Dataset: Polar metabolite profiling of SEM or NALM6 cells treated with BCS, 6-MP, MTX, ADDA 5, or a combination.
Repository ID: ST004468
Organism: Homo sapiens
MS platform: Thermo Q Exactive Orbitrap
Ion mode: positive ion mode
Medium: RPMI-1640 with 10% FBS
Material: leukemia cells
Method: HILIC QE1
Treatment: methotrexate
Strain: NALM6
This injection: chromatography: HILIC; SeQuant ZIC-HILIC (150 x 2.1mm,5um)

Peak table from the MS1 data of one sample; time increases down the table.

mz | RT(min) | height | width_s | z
186.069 | 4.35 | 2.6e5 | 10 | -
186.084 | 4.35 | 2.1e5 | 11 | -
286.139 | 4.35 | 1.7e5 | 37 | -
448.232 | 4.35 | 7.9e4 | 16 | -
124.049 | 4.38 | 4.1e5 | 11 | -
124.096 | 4.38 | 2.4e5 | 14 | -
413.021 | 4.38 | 2.2e5 | 81 | -
378.075 | 4.38 | 1.7e5 | 19 | -
212.072 | 4.38 | 1.6e5 | 16 | -
282.054 | 4.38 | 8.5e4 | 37 | -
150.102 | 4.38 | 8.5e4 | 22 | -
172.141 | 4.38 | 8.1e4 | 14 | -
182.044 | 4.40 | 1.3e5 | 43 | -
109.052 | 4.40 | 1.2e5 | 14 | -
233.112 | 4.40 | 7.3e4 | 8 | -
148.086 | 4.43 | 1.5e5 | 18 | -
479.031 | 4.43 | 1.4e5 | 21 | -
628.993 | 4.43 | 1.4e5 | 35 | -
150.026 | 4.43 | 1.1e5 | 32 | -
791.965 | 4.43 | 1.0e5 | 25 | -
396.997 | 4.43 | 9.1e4 | 24 | -
133.076 | 4.43 | 7.4e4 | 6 | -
90.108 | 4.43 | 5.6e4 | 13 | -
85.039 | 4.46 | 9.3e5 | 13 | -
124.080 | 4.46 | 6.9e5 | 13 | -
72.068 | 4.46 | 3.6e5 | 8 | -
612.999 | 4.46 | 3.2e5 | 46 | -
124.094 | 4.46 | 2.9e5 | 24 | -
124.077 | 4.46 | 2.5e5 | 13 | -
396.978 | 4.46 | 1.4e5 | 22 | -
126.066 | 4.46 | 1.1e5 | 29 | -
140.016 | 4.46 | 1.0e5 | 19 | -
309.064 | 4.46 | 8.8e4 | 30 | -
111.066 | 4.48 | 4.7e5 | 13 | -
97.076 | 4.48 | 1.1e5 | 21 | -
103.039 | 4.48 | 9.3e4 | 21 | -
380.964 | 4.48 | 8.5e4 | 13 | -
152.081 | 4.51 | 1.0e5 | 22 | -
156.084 | 4.51 | 9.5e4 | 21 | -
812.976 | 4.54 | 4.2e5 | 68 | 1
270.315 | 4.54 | 1.9e5 | 41 | -
89.995 | 4.54 | 1.4e5 | 83 | -
414.042 | 4.54 | 1.3e5 | 25 | -
565.998 | 4.54 | 1.0e5 | 46 | -
110.071 | 4.54 | 9.2e4 | 16 | -
131.081 | 4.54 | 8.1e4 | 22 | -
247.093 | 4.54 | 8.1e4 | 11 | -
448.232 | 4.54 | 6.6e4 | 14 | -
367.004 | 4.56 | 7.1e5 | 33 | -
351.009 | 4.56 | 6.1e5 | 29 | -
395.971 | 4.56 | 3.6e5 | 27 | -
184.006 | 4.56 | 3.3e5 | 102 | -
382.999 | 4.56 | 2.7e5 | 27 | -
414.034 | 4.56 | 2.7e5 | 70 | -
335.015 | 4.56 | 2.6e5 | 33 | -
406.015 | 4.56 | 2.2e5 | 25 | -
153.042 | 4.56 | 2.0e5 | 37 | -
348.994 | 4.56 | 1.8e5 | 16 | -
294.053 | 4.56 | 1.6e5 | 22 | -
366.985 | 4.56 | 1.5e5 | 18 | -
284.098 | 4.56 | 1.5e5 | 13 | -
350.080 | 4.56 | 1.4e5 | 38 | -
202.016 | 4.56 | 9.4e4 | 32 | -
350.002 | 4.56 | 7.4e4 | 13 | -
266.088 | 4.59 | 4.0e5 | 21 | -
238.081 | 4.59 | 2.8e5 | 22 | -
356.167 | 4.59 | 6.9e4 | 27 | -
417.003 | 4.62 | 6.5e5 | 75 | 1
187.180 | 4.62 | 3.3e5 | 11 | -
242.030 | 4.64 | 3.7e5 | 68 | -
257.022 | 4.64 | 1.2e5 | 8 | -
103.500 | 4.64 | 6.8e4 | 24 | -
395.994 | 4.67 | 4.6e5 | 73 | -
158.190 | 4.67 | 2.0e5 | 16 | -
293.040 | 4.67 | 6.5e4 | 13 | -
413.976 | 4.69 | 3.4e5 | 68 | -
365.996 | 4.69 | 3.0e5 | 35 | -
413.968 | 4.69 | 1.5e5 | 22 | -
417.996 | 4.69 | 1.2e5 | 25 | -
442.036 | 4.69 | 9.5e4 | 33 | -
664.455 | 4.69 | 8.7e4 | 21 | -
152.016 | 4.69 | 6.8e4 | 11 | -
785.585 | 4.69 | 6.7e4 | 24 | -
330.336 | 4.69 | 5.4e4 | 13 | -
429.016 | 4.72 | 1.2e5 | 46 | -
430.000 | 4.75 | 1.4e5 | 37 | -
380.964 | 4.75 | 1.1e5 | 10 | -
385.069 | 4.77 | 7.5e5 | 24 | -
398.976 | 4.77 | 6.1e5 | 8 | -
345.086 | 4.77 | 6.0e5 | 6 | -
323.087 | 4.77 | 5.1e5 | 6 | -
341.097 | 4.77 | 5.0e5 | 11 | -
384.085 | 4.77 | 4.8e5 | 8 | -
332.096 | 4.77 | 4.4e5 | 8 | -
387.102 | 4.77 | 4.2e5 | 21 | -
385.087 | 4.77 | 3.9e5 | 11 | -
561.073 | 4.77 | 3.9e5 | 10 | -
348.064 | 4.77 | 3.5e5 | 10 | -
127.050 | 4.77 | 3.3e5 | 14 | -
242.065 | 4.77 | 3.1e5 | 10 | -
454.054 | 4.77 | 3.0e5 | 10 | -
591.084 | 4.77 | 2.7e5 | 10 | -
199.983 | 4.77 | 2.7e5 | 13 | -
260.076 | 4.77 | 2.5e5 | 37 | -
522.080 | 4.77 | 2.5e5 | 10 | -
550.075 | 4.77 | 2.5e5 | 8 | -
206.065 | 4.77 | 2.4e5 | 41 | -
285.107 | 4.77 | 2.2e5 | 35 | -
369.092 | 4.77 | 2.0e5 | 24 | -
200.055 | 4.77 | 1.9e5 | 16 | -
228.133 | 4.77 | 1.8e5 | 21 | -
305.097 | 4.77 | 1.5e5 | 35 | -
451.101 | 4.77 | 1.3e5 | 8 | -
301.048 | 4.80 | 7.1e5 | 21 | -
124.083 | 4.80 | 7.0e5 | 14 | -
319.020 | 4.80 | 6.3e5 | 10 | -
229.081 | 4.80 | 5.8e5 | 19 | -
188.055 | 4.80 | 5.6e5 | 22 | -
358.123 | 4.80 | 5.0e5 | 22 | 1
271.038 | 4.80 | 4.6e5 | 25 | -
316.065 | 4.80 | 4.4e5 | 8 | -
215.066 | 4.80 | 4.1e5 | 13 | -
144.982 | 4.80 | 3.8e5 | 29 | -
317.097 | 4.80 | 3.5e5 | 10 | -
230.065 | 4.80 | 3.0e5 | 21 | -
227.066 | 4.80 | 2.9e5 | 13 | -
269.076 | 4.80 | 2.8e5 | 14 | -
211.071 | 4.80 | 2.7e5 | 33 | -
272.087 | 4.80 | 2.5e5 | 35 | -
217.096 | 4.80 | 2.5e5 | 16 | -
352.017 | 4.80 | 2.4e5 | 19 | -
276.071 | 4.80 | 2.1e5 | 32 | -
185.055 | 4.80 | 1.8e5 | 22 | -
146.980 | 4.80 | 1.7e5 | 35 | -
356.108 | 4.80 | 1.7e5 | 14 | -
212.102 | 4.80 | 1.6e5 | 29 | -
413.082 | 4.80 | 1.6e5 | 8 | -
289.102 | 4.80 | 1.5e5 | 21 | -
332.069 | 4.80 | 1.4e5 | 6 | -
101.034 | 4.80 | 1.3e5 | 38 | -
354.081 | 4.80 | 1.3e5 | 6 | -
181.097 | 4.80 | 1.3e5 | 19 | -
217.118 | 4.80 | 1.3e5 | 25 | -
144.080 | 4.80 | 1.2e5 | 38 | -
316.102 | 4.80 | 1.2e5 | 21 | -
251.102 | 4.80 | 1.1e5 | 22 | -
196.079 | 4.80 | 1.1e5 | 19 | -
389.118 | 4.80 | 1.1e5 | 11 | -
207.076 | 4.83 | 8.6e5 | 16 | -
138.115 | 4.83 | 5.8e5 | 43 | -
299.123 | 4.83 | 3.6e5 | 27 | -
162.076 | 4.83 | 3.4e5 | 38 | -
233.112 | 4.83 | 3.1e5 | 21 | -
325.102 | 4.83 | 2.2e5 | 22 | -
526.021 | 4.83 | 2.0e5 | 10 | -
188.091 | 4.83 | 1.7e5 | 24 | -
357.092 | 4.83 | 1.5e5 | 11 | -
132.096 | 4.83 | 1.3e5 | 18 | -
258.060 | 4.83 | 1.3e5 | 16 | -
394.069 | 4.83 | 1.2e5 | 27 | -
370.999 | 4.83 | 1.2e5 | 11 | -
181.060 | 4.83 | 1.2e5 | 18 | -
257.112 | 4.83 | 1.1e5 | 27 | -
299.087 | 4.83 | 1.0e5 | 14 | -
254.065 | 4.83 | 1.0e5 | 10 | -
170.044 | 4.83 | 1.0e5 | 22 | -
167.045 | 4.83 | 9.8e4 | 14 | -
277.102 | 4.85 | 3.1e5 | 16 | -
174.127 | 4.85 | 1.3e5 | 48 | -
172.133 | 4.85 | 1.0e5 | 50 | -
220.081 | 4.88 | 8.9e5 | 64 | -
445.108 | 4.88 | 8.5e5 | 16 | 1
460.041 | 4.88 | 6.6e5 | 11 | -
244.093 | 4.88 | 3.3e5 | 21 | -
322.093 | 4.88 | 1.9e5 | 6 | -
89.071 | 4.88 | 1.9e5 | 38 | -
338.156 | 4.88 | 1.4e5 | 80 | -
421.334 | 4.88 | 1.3e5 | 97 | -
256.081 | 4.88 | 1.3e5 | 35 | -
251.095 | 4.91 | 4.5e5 | 32 | -
733.556 | 4.91 | 2.4e5 | 21 | -
85.076 | 4.91 | 2.4e5 | 35 | -
228.097 | 4.91 | 2.2e5 | 19 | -
200.102 | 4.91 | 2.1e5 | 24 | -
296.097 | 4.91 | 1.4e5 | 18 | -
437.079 | 4.91 | 1.3e5 | 29 | -
282.115 | 4.91 | 1.2e5 | 27 | -
147.080 | 4.91 | 1.2e5 | 96 | -
345.129 | 4.91 | 1.0e5 | 11 | -
200.164 | 4.91 | 1.0e5 | 24 | -
140.034 | 4.93 | 5.0e5 | 18 | -
219.097 | 4.93 | 2.3e5 | 34 | -
304.102 | 4.93 | 1.5e5 | 24 | -
145.060 | 4.93 | 1.5e5 | 14 | -
166.071 | 4.93 | 1.4e5 | 51 | -
305.133 | 4.93 | 1.3e5 | 46 | -
373.123 | 4.93 | 1.1e5 | 37 | -
664.456 | 4.93 | 9.0e4 | 10 | -
130.159 | 4.96 | 8.8e5 | 21 | -
227.102 | 4.96 | 6.4e5 | 18 | -
217.081 | 4.96 | 5.8e5 | 29 | -
420.331 | 4.96 | 4.8e5 | 35 | -
190.070 | 4.96 | 4.1e5 | 24 | -
172.060 | 4.96 | 4.1e5 | 26 | -
245.112 | 4.96 | 3.4e5 | 16 | -
286.103 | 4.96 | 2.8e5 | 35 | -
219.056 | 4.96 | 2.7e5 | 43 | -
112.087 | 4.96 | 2.5e5 | 26 | -
163.071 | 4.96 | 2.3e5 | 18 | -
811.602 | 4.96 | 2.3e5 | 19 | -
273.107 | 4.96 | 2.2e5 | 46 | -
237.086 | 4.96 | 2.1e5 | 24 | -
703.573 | 4.96 | 2.0e5 | 22 | -
317.133 | 4.96 | 2.0e5 | 26 | -
270.315 | 4.96 | 1.9e5 | 29 | -
445.177 | 4.96 | 1.8e5 | 24 | -
128.070 | 4.96 | 1.7e5 | 22 | -
522.251 | 4.96 | 1.5e5 | 27 | -
182.092 | 4.96 | 1.5e5 | 19 | -
128.058 | 4.96 | 1.5e5 | 14 | -
196.108 | 4.96 | 1.4e5 | 45 | -
176.139 | 4.96 | 1.4e5 | 13 | -
191.066 | 4.96 | 1.4e5 | 18 | -
330.336 | 4.96 | 1.3e5 | 61 | -
233.065 | 4.96 | 1.2e5 | 77 | -
276.195 | 4.96 | 1.2e5 | 18 | -
157.071 | 4.96 | 1.2e5 | 16 | -
314.134 | 4.96 | 1.2e5 | 48 | -
403.080 | 4.96 | 1.1e5 | 18 | -
258.097 | 4.96 | 1.1e5 | 24 | -
448.232 | 4.96 | 1.1e5 | 18 | -
790.620 | 4.96 | 1.0e5 | 10 | -
234.076 | 4.96 | 1.0e5 | 40 | -
768.588 | 4.96 | 9.1e4 | 21 | -
199.144 | 4.96 | 8.7e4 | 22 | -
109.063 | 4.99 | 8.3e5 | 16 | -
86.060 | 4.99 | 7.1e5 | 19 | -
155.068 | 4.99 | 6.2e5 | 16 | -
331.113 | 4.99 | 5.0e5 | 61 | -
131.081 | 4.99 | 4.0e5 | 14 | -
361.123 | 4.99 | 3.7e5 | 26 | -
130.061 | 4.99 | 3.3e5 | 29 | -
297.134 | 4.99 | 3.2e5 | 30 | -
366.074 | 4.99 | 3.1e5 | 42 | -
396.198 | 4.99 | 3.0e5 | 63 | -
159.048 | 4.99 | 2.6e5 | 19 | -
784.583 | 4.99 | 2.6e5 | 24 | 1
124.039 | 4.99 | 2.4e5 | 34 | -
253.079 | 4.99 | 2.2e5 | 27 | -
117.065 | 4.99 | 1.8e5 | 22 | -
154.097 | 4.99 | 1.8e5 | 46 | -
356.167 | 4.99 | 1.8e5 | 27 | -
272.074 | 4.99 | 1.7e5 | 66 | -
808.582 | 4.99 | 1.5e5 | 30 | -
746.567 | 4.99 | 1.5e5 | 29 | -
782.566 | 4.99 | 1.4e5 | 32 | -
254.084 | 4.99 | 1.2e5 | 29 | -
681.482 | 4.99 | 1.1e5 | 11 | -
213.123 | 4.99 | 1.0e5 | 14 | -
230.102 | 4.99 | 1.0e5 | 11 | -
362.107 | 4.99 | 1.0e5 | 13 | -
164.091 | 4.99 | 9.6e4 | 14 | -
278.120 | 4.99 | 9.1e4 | 8 | -
173.055 | 5.01 | 7.9e5 | 26 | -
158.067 | 5.01 | 6.1e5 | 18 | -
836.914 | 5.01 | 5.7e5 | 38 | -
104.053 | 5.01 | 3.8e5 | 14 | -
195.122 | 5.01 | 3.1e5 | 67 | -
239.138 | 5.01 | 2.1e5 | 32 | -
759.571 | 5.01 | 1.5e5 | 18 | -
200.183 | 5.01 | 1.3e5 | 77 | -
234.148 | 5.01 | 1.3e5 | 56 | -
192.138 | 5.01 | 1.3e5 | 51 | -
304.113 | 5.01 | 1.3e5 | 45 | -
110.071 | 5.01 | 1.2e5 | 32 | -
157.133 | 5.01 | 1.1e5 | 14 | -
138.091 | 5.01 | 8.8e4 | 64 | -
506.256 | 5.04 | 3.4e5 | 136 | 1
178.049 | 5.04 | 2.9e5 | 59 | -
264.107 | 5.04 | 2.3e5 | 62 | -
140.044 | 5.04 | 2.3e5 | 14 | -
137.045 | 5.04 | 2.2e5 | 16 | -
154.061 | 5.04 | 2.2e5 | 40 | -
122.060 | 5.04 | 2.0e5 | 22 | -
251.185 | 5.04 | 1.9e5 | 45 | -
412.389 | 5.04 | 1.7e5 | 74 | -
118.065 | 5.04 | 1.7e5 | 26 | -
190.097 | 5.04 | 1.7e5 | 29 | -
375.102 | 5.04 | 1.7e5 | 35 | -
238.089 | 5.04 | 1.5e5 | 48 | -
195.037 | 5.04 | 1.5e5 | 27 | -
146.060 | 5.04 | 1.3e5 | 22 | -
215.054 | 5.04 | 1.3e5 | 30 | -
282.132 | 5.04 | 1.2e5 | 64 | -
445.382 | 5.04 | 1.2e5 | 32 | -
227.183 | 5.04 | 1.1e5 | 30 | -
160.096 | 5.04 | 1.0e5 | 58 | -
124.082 | 5.07 | 9.3e5 | 40 | -
172.067 | 5.07 | 7.0e5 | 13 | -
124.093 | 5.07 | 6.5e5 | 6 | -
101.071 | 5.07 | 4.8e5 | 43 | -
124.050 | 5.07 | 3.5e5 | 26 | -
166.053 | 5.07 | 3.1e5 | 14 | -
76.039 | 5.07 | 2.8e5 | 21 | -
216.096 | 5.07 | 1.9e5 | 22 | -
198.104 | 5.07 | 1.9e5 | 19 | -
126.066 | 5.07 | 1.7e5 | 47 | -
298.126 | 5.07 | 1.1e5 | 19 | -
456.916 | 5.07 | 1.0e5 | 27 | -
97.076 | 5.09 | 1.3e5 | 53 | -
197.103 | 5.09 | 1.0e5 | 13 | -
135.055 | 5.09 | 9.0e4 | 6 | -
193.158 | 5.09 | 7.8e4 | 10 | -
242.082 | 5.12 | 2.4e5 | 21 | -
205.106 | 5.12 | 1.8e5 | 21 | -
320.059 | 5.12 | 1.8e5 | 19 | -
202.082 | 5.12 | 1.5e5 | 14 | -
204.099 | 5.12 | 1.2e5 | 11 | -
720.587 | 5.12 | 1.1e5 | 21 | -
203.112 | 5.12 | 1.1e5 | 21 | -
109.052 | 5.15 | 9.8e4 | 16 | -
154.072 | 5.17 | 9.3e4 | 13 | -
79.021 | 5.20 | 8.9e5 | 74 | -
153.077 | 5.20 | 8.7e5 | 37 | -
111.066 | 5.20 | 6.0e5 | 14 | -
113.023 | 5.20 | 4.2e5 | 32 | -
199.079 | 5.20 | 3.0e5 | 18 | -
124.096 | 5.20 | 2.2e5 | 26 | -
139.058 | 5.20 | 1.9e5 | 21 | -
152.070 | 5.20 | 1.4e5 | 32 | -
150.026 | 5.20 | 1.0e5 | 24 | -
140.081 | 5.23 | 6.8e5 | 30 | -
139.073 | 5.23 | 5.3e5 | 10 | -
82.052 | 5.23 | 4.8e5 | 10 | -
72.068 | 5.23 | 4.2e5 | 8 | -
438.220 | 5.23 | 4.1e5 | 72 | -
99.055 | 5.23 | 2.8e5 | 53 | -
163.097 | 5.23 | 2.8e5 | 29 | -
428.384 | 5.23 | 1.7e5 | 42 | -
156.077 | 5.23 | 1.5e5 | 63 | -
161.082 | 5.23 | 1.5e5 | 19 | -
137.034 | 5.23 | 1.3e5 | 18 | -
462.361 | 5.23 | 1.1e5 | 19 | -
309.226 | 5.23 | 9.8e4 | 8 | -
319.065 | 5.25 | 8.1e5 | 38 | 1
119.081 | 5.25 | 4.1e5 | 38 | -
160.060 | 5.25 | 3.9e5 | 27 | -
341.047 | 5.25 | 2.3e5 | 42 | -
158.117 | 5.25 | 2.2e5 | 32 | -
203.138 | 5.25 | 1.9e5 | 21 | -
852.887 | 5.25 | 1.9e5 | 26 | -
292.113 | 5.25 | 1.4e5 | 81 | -
286.248 | 5.25 | 1.2e5 | 30 | -
306.118 | 5.25 | 1.1e5 | 32 | -
131.085 | 5.25 | 1.1e5 | 56 | -
226.070 | 5.25 | 1.0e5 | 37 | -
785.585 | 5.25 | 7.6e4 | 11 | -
393.290 | 5.25 | 7.3e4 | 13 | -
837.916 | 5.28 | 2.3e5 | 26 | 1
202.180 | 5.28 | 1.6e5 | 21 | -
231.108 | 5.28 | 1.4e5 | 18 | -
167.045 | 5.28 | 1.2e5 | 48 | -
329.133 | 5.28 | 1.0e5 | 10 | -
202.108 | 5.33 | 1.2e5 | 59 | -
174.127 | 5.36 | 1.1e5 | 56 | -
158.081 | 5.36 | 1.1e5 | 35 | -
197.103 | 5.36 | 9.3e4 | 11 | -
213.159 | 5.36 | 6.2e4 | 11 | -
176.091 | 5.39 | 9.3e5 | 22 | 1
143.081 | 5.39 | 6.7e5 | 53 | -
438.123 | 5.39 | 2.1e5 | 29 | -
436.222 | 5.39 | 1.5e5 | 40 | -
151.086 | 5.39 | 9.9e4 | 13 | -
225.086 | 5.41 | 6.7e5 | 22 | -
237.195 | 5.41 | 5.2e5 | 55 | 1
189.086 | 5.41 | 4.7e5 | 24 | -
72.044 | 5.41 | 2.9e5 | 42 | -
138.076 | 5.41 | 2.5e5 | 32 | -
129.102 | 5.41 | 1.8e5 | 16 | -
274.103 | 5.41 | 1.8e5 | 24 | -
214.081 | 5.41 | 1.7e5 | 26 | -
124.124 | 5.41 | 1.6e5 | 10 | -
254.120 | 5.41 | 9.4e4 | 22 | -
140.070 | 5.41 | 8.2e4 | 29 | -
150.102 | 5.41 | 7.1e4 | 8 | -
359.371 | 5.41 | 6.8e4 | 8 | -
269.076 | 5.41 | 6.4e4 | 14 | -
354.227 | 5.47 | 1.6e5 | 69 | -
260.185 | 5.47 | 1.1e5 | 27 | -
199.144 | 5.47 | 1.1e5 | 43 | -
213.123 | 5.47 | 1.0e5 | 42 | -
368.165 | 5.47 | 9.0e4 | 48 | -
239.102 | 5.47 | 7.7e4 | 16 | -
407.128 | 5.47 | 7.2e4 | 14 | -
103.058 | 5.49 | 6.1e5 | 27 | -
148.096 | 5.49 | 9.9e4 | 18 | -
89.071 | 5.49 | 7.2e4 | 10 | -
212.055 | 5.52 | 2.4e5 | 43 | -
205.191 | 5.52 | 1.8e5 | 47 | -
210.060 | 5.52 | 1.8e5 | 22 | -
